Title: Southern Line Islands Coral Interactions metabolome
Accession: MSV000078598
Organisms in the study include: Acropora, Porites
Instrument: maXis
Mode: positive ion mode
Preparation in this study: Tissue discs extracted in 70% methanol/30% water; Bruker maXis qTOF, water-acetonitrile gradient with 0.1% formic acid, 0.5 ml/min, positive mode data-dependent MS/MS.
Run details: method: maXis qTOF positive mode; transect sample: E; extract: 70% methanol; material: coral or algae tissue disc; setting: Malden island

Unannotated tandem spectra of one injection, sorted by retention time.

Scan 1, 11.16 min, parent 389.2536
389.2512,100
387.2355,9
387.2085,8
331.1970,7
193.0830,7
261.1449,7
263.1794,5
251.1507,5
341.2059,5
387.3549,5

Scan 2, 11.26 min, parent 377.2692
375.2402,100
375.2049,55
115.0562,40
221.0724,39
134.0701,39
205.0875,39
205.1189,39
360.2875,38
237.1082,35
335.2238,34

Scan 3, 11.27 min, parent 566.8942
226.9513,100
564.3736,29
563.3776,27
158.9648,26
565.3433,17
564.6088,13
285.2990,12
282.3167,12
375.1610,11
228.9583,10

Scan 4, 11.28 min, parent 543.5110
543.5102,100
200.9505,43
541.8564,42
541.4897,40
237.1435,39
541.3609,36
335.2210,30
235.1059,29
456.4309,29
198.0130,27

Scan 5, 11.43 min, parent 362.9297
361.2714,100
158.9635,68
361.2265,46
303.1613,19
226.9501,19
275.2036,19
249.1855,17
305.2098,15
250.1824,13
293.1364,13

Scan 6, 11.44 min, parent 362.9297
361.2727,100
158.9641,58
361.2305,53
275.1649,28
226.9494,21
293.1735,18
361.1744,17
191.0644,17
296.1148,17
301.2092,14

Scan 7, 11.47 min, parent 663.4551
158.9650,100
608.3972,100
661.3872,100
551.3219,92
607.3871,84
659.5570,78
226.9465,76
309.1708,67
277.1838,48
593.8457,48

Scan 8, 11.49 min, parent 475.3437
473.3984,100
473.3536,45
473.3266,42
191.0672,36
117.0568,30
473.2437,29
415.2234,28
293.1325,25
350.1782,24
358.9853,24

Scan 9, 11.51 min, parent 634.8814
226.9507,100
158.9625,20
362.9298,17
294.9340,8
487.3953,7
149.0592,7
227.9557,7
275.1752,7
363.9390,7
406.3326,6

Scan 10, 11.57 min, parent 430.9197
158.9654,100
226.9505,80
301.1776,16
429.2792,16
429.3278,16
429.2695,15
345.2419,15
346.2485,12
121.0633,11
335.1762,11

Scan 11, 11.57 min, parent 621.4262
621.4199,100
619.4919,22
619.4059,18
520.5862,18
619.8839,14
273.9747,13
357.2224,13
451.2988,13
282.3123,12
181.0878,12

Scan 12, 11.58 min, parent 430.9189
158.9645,100
226.9522,27
429.2981,27
429.2560,25
429.2232,24
429.2695,19
292.1181,18
374.2664,16
261.1361,16
363.2062,16

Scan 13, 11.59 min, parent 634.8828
226.9520,100
158.9678,13
463.3272,8
632.4322,7
632.7052,7
389.1744,7
632.4848,7
361.2667,7
567.4011,7
139.0331,6

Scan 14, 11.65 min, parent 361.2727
361.2696,100
158.9631,77
344.3330,57
191.0727,51
314.2168,51
159.1207,50
303.1493,48
90.9781,45
178.9889,45
359.3549,45

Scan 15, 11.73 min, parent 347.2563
345.1797,100
280.1230,97
279.1070,88
213.0177,83
233.0827,81
262.1658,78
288.2254,75
134.0353,73
328.2993,73
91.0957,71

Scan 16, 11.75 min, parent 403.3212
403.3161,100
331.2079,64
288.1504,52
401.3010,48
343.2173,46
275.1678,44
261.1593,40
150.1030,36
321.1685,34
197.1166,34

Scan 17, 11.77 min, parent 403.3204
403.3193,100
345.1949,48
331.2060,32
193.0845,23
132.9888,22
348.1911,22
387.2547,21
401.2245,20
401.3243,20
317.1883,20

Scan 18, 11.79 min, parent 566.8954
226.9516,100
158.9634,29
564.3780,21
563.3823,16
565.3608,15
284.2917,9
193.0860,7
109.1022,6
285.2958,6
123.0421,6

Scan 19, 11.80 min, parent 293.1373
90.9780,100
160.1299,76
98.0941,57
109.1042,44
193.1413,44
109.0668,43
235.1230,42
278.1875,40
190.1574,38
162.1297,37

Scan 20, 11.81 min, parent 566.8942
226.9507,100
158.9640,33
564.3810,33
563.3748,30
282.3152,23
565.3698,21
564.6110,14
227.9540,13
429.2874,12
563.4380,12

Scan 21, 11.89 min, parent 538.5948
536.5737,100
538.5906,78
256.2613,48
492.5548,42
254.2850,41
536.3552,39
282.3110,28
295.1124,27
353.1882,26
450.5218,25

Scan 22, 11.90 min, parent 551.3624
549.3668,100
549.4413,74
163.1275,63
548.4040,59
454.5270,58
226.9560,57
274.0706,54
493.5643,50
506.5851,50
549.2513,50

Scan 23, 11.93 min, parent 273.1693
188.7822,100
122.1035,95
198.1300,95
177.0953,91
256.1266,88
188.1429,81
186.1363,74
175.1117,72
212.1096,67
185.1329,42

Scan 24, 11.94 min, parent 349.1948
347.2036,100
347.1476,89
293.1716,72
289.1826,61
233.1375,59
134.0917,53
137.0989,51
201.1248,51
197.7911,49
276.1665,49

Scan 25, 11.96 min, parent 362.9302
158.9641,100
361.2672,94
361.2282,61
226.9508,41
361.1584,22
294.2128,15
306.2087,14
320.1886,14
125.1058,13
229.8484,13

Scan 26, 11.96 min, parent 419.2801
419.2743,100
417.2959,31
417.2537,27
293.1308,15
261.1802,13
361.2297,13
417.3766,11
401.3080,11
155.1435,10
263.1589,10

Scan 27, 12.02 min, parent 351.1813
349.1847,100
293.1688,60
292.1677,39
185.1215,39
165.0849,38
142.1213,37
123.0484,33
130.1623,33
193.0855,31
292.1915,31

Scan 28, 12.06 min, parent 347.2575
283.1577,100
275.1537,94
291.1949,94
149.1330,91
112.0538,83
123.0429,83
289.1945,81
247.1331,77
255.1580,77
332.1897,74

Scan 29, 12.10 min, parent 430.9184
226.9506,100
158.9636,74
227.9569,19
429.2317,16
429.2643,14
429.1791,11
51.9865,10
429.3372,9
255.1227,9
123.0422,8

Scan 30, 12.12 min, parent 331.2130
331.2085,100
329.1897,20
326.3555,13
150.0891,9
273.1685,9
261.2390,9
273.1192,9
144.0791,9
223.1607,8
174.1310,8

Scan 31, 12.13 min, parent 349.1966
347.2061,100
347.2012,67
152.0436,53
251.1284,49
347.1841,49
160.1342,45
193.0798,44
124.0489,43
147.0446,43
289.1472,43

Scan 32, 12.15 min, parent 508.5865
508.5804,100
464.5209,43
506.3399,21
505.3312,17
465.5186,15
254.2805,10
226.2538,7
505.8246,7
255.2932,7
492.5106,6

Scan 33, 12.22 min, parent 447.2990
447.2933,100
445.3625,20
445.2790,15
445.3270,15
445.2729,10
319.1914,9
335.2530,8
237.1082,8
188.9839,8
389.3007,7

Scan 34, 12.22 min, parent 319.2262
317.1925,100
263.1242,51
197.0950,47
194.0722,44
103.0114,43
177.1325,39
189.1463,39
193.0830,39
163.1122,38
261.1360,37

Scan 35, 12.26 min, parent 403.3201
401.2979,100
305.1770,93
403.3155,81
263.1242,68
401.2626,67
175.1541,64
191.0673,61
332.8521,61
387.2691,61
263.1888,60

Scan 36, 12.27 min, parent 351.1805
349.1878,100
165.1035,31
177.0928,30
147.0035,24
113.0668,24
228.0333,23
282.2293,23
123.0533,22
181.0854,22
149.0229,22

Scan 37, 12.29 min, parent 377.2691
375.2369,100
375.3180,76
317.2021,71
163.0791,62
290.8605,53
173.0243,52
175.0345,51
213.0209,49
321.2001,49
257.1343,48

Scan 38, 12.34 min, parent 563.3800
226.9491,100
563.3730,97
158.9645,58
561.3570,27
561.4061,27
561.3336,18
561.3235,16
560.3300,11
318.1088,11
277.1763,11

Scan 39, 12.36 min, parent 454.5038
254.2810,100
452.4738,51
451.2369,46
158.9622,44
397.1963,43
137.1313,38
442.1318,34
131.9625,33
415.2668,32
210.0501,31

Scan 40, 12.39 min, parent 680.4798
607.3973,100
226.9496,85
551.3320,78
216.9239,67
677.4358,61
376.2550,56
186.1307,54
337.2415,53
520.6250,51
437.2828,49

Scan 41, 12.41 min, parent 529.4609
527.4462,100
527.4217,78
226.9546,76
527.4297,67
279.1578,57
441.3586,53
471.2339,49
526.3101,46
526.6005,46
429.3675,42

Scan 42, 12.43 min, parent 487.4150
487.4184,100
485.3652,39
485.3999,34
277.1697,27
158.9612,25
485.2470,24
375.2099,22
226.9524,20
485.2139,19
116.0533,18

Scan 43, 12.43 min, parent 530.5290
530.5264,100
135.0050,73
333.2805,54
473.3986,50
443.3558,48
263.1197,43
513.3622,38
153.0513,38
288.2054,37
261.1458,36

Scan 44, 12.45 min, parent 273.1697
113.0562,100
121.0874,98
105.0699,94
135.1160,80
205.0475,78
122.1036,76
151.0952,73
159.1006,73
121.1028,65
271.1752,65

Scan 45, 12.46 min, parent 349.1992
281.0935,100
193.0503,74
329.1854,73
347.1971,73
166.0792,67
291.1573,64
207.0989,59
235.1323,58
289.0982,56
347.1465,56

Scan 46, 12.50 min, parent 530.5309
530.5296,100
528.3774,53
158.9651,48
226.9548,46
275.1259,42
528.4479,31
361.2968,29
433.3386,27
511.3564,27
375.2431,27

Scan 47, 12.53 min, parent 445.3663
389.3005,100
261.1440,83
443.2543,74
443.3055,70
443.2142,63
387.2261,62
123.0474,58
441.3126,57
443.3484,55
359.3243,54

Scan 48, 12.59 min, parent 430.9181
226.9523,100
158.9633,88
429.3261,30
429.2974,25
429.2641,25
276.2066,18
429.3091,18
429.1807,14
373.1621,13
276.8818,13

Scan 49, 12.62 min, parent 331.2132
271.1657,100
301.3577,100
273.1423,98
273.1653,95
328.1486,95
197.8783,93
255.1310,90
193.0893,88
273.1917,88
206.1207,86

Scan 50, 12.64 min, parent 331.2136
331.2088,100
275.1616,16
273.1644,16
329.2167,13
276.1604,12
215.1294,11
298.1874,10
157.1012,9
288.2260,9
103.0519,9

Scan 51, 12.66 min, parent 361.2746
158.9629,100
313.2028,72
359.1867,46
305.2004,37
193.0761,36
219.1318,35
271.1385,35
359.2001,34
175.9605,32
306.1399,30

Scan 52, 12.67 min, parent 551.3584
551.3539,100
508.5407,33
549.3474,32
549.3713,21
549.3631,16
548.3419,15
309.1561,14
165.0938,14
493.5363,13
548.3107,13

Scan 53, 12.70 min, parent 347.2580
83.8800,100
345.1863,97
304.2003,79
174.0782,75
273.1750,75
228.2283,73
97.0639,70
167.0937,69
207.1102,69
221.1171,67

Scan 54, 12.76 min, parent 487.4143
485.3978,100
485.3645,69
485.2785,55
319.1641,49
431.2727,45
484.7968,40
270.3266,39
90.9787,39
484.2930,38
107.0888,37

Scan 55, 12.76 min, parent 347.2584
124.0663,100
209.0249,95
319.1179,93
277.1428,86
219.1496,80
347.2550,79
219.1113,77
261.2384,77
345.1895,77
209.0680,75

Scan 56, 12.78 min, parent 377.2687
375.2451,100
319.1784,38
263.1582,32
165.0899,26
193.0821,25
195.0663,25
317.1736,24
137.0969,23
250.0354,23
247.1297,23

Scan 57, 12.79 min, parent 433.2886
433.2868,100
431.2610,76
431.3521,72
158.9650,64
431.3187,55
431.1833,41
375.2064,35
287.1662,33
417.3142,28
132.9894,27

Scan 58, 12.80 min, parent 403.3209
403.3163,100
401.2314,62
401.3051,62
401.2650,50
349.1809,38
305.1041,34
283.2669,34
292.1827,33
347.2631,33
211.0648,32

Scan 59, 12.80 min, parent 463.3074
463.3015,100
461.3587,53
461.3261,37
461.2823,36
253.1403,18
349.2752,18
403.2236,16
373.3478,15
249.1139,13
461.2098,13

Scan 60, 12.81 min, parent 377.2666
375.2451,100
249.1548,92
317.1710,81
158.9612,64
359.2595,63
319.2289,62
320.2076,57
377.2706,57
256.2289,56
328.8231,52
